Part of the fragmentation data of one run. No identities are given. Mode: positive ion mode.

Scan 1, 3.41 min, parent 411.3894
strong (>30%): 333.2022 409.2121 331.1823 352.2827 353.1912 373.1949 384.1876 409.2529 203.0731 213.1336

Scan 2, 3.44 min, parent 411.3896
strong (>30%): 331.1850 409.1754 409.2126 209.1556 373.2068 207.0634 352.2900 332.1951 344.1836
medium (5-30%): 250.1351

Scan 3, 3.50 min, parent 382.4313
strong (>30%): 318.2401 148.0724 380.2467
medium (5-30%): 319.2411 305.1710 283.1008 367.2172 370.1817 235.1279 261.2026

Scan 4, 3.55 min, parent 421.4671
strong (>30%): 161.1010 419.2393 419.2072 402.2277 384.2296 95.1010 279.1546 143.0862 266.0938 401.1528

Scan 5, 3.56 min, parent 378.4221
strong (>30%): 376.2175 321.1715 119.0855 304.1189 213.0761 117.0705 144.0899 125.0199 161.0606 317.2104

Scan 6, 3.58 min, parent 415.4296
strong (>30%): 359.1565
medium (5-30%): 315.1688 360.1630 413.1922 413.2633 316.1710 361.1667 209.1532 193.1201
weak (<5%): 356.1886

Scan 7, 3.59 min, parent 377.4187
strong (>30%): 375.2146
medium (5-30%): 375.1741
weak (<5%): 279.1533 375.1234

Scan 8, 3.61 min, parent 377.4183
strong (>30%): 375.2132
medium (5-30%): 307.1591 195.1275 197.1390 250.1454 289.1386 371.4578 272.1615 375.0954 187.1116

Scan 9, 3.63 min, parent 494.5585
strong (>30%): 238.1055 136.0740 150.0523 164.0702 239.1080 192.0649 295.1617
medium (5-30%): 329.1811 209.1248 161.0608

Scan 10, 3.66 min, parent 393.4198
strong (>30%): 391.2084 149.0231
medium (5-30%): 223.0965 293.2095 311.1797 391.1429 190.0533 119.0874 291.1221 280.1138

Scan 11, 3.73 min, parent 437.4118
strong (>30%): 403.1599 435.2898 435.2254 435.1686 178.0909 381.6706 229.0785 434.2767 355.1887 274.9659

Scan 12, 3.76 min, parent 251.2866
strong (>30%): 109.0622 235.1613 171.0825 142.0792 193.0810 185.0071 215.0678 236.1740 249.1834 171.0305

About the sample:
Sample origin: Cyanobacteria
Instrument: maXis
Preparation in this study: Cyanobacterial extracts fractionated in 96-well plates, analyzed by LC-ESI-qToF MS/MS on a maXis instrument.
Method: LC-ESI-qToF MS/MS, maXis
Project: Cyanobacteria
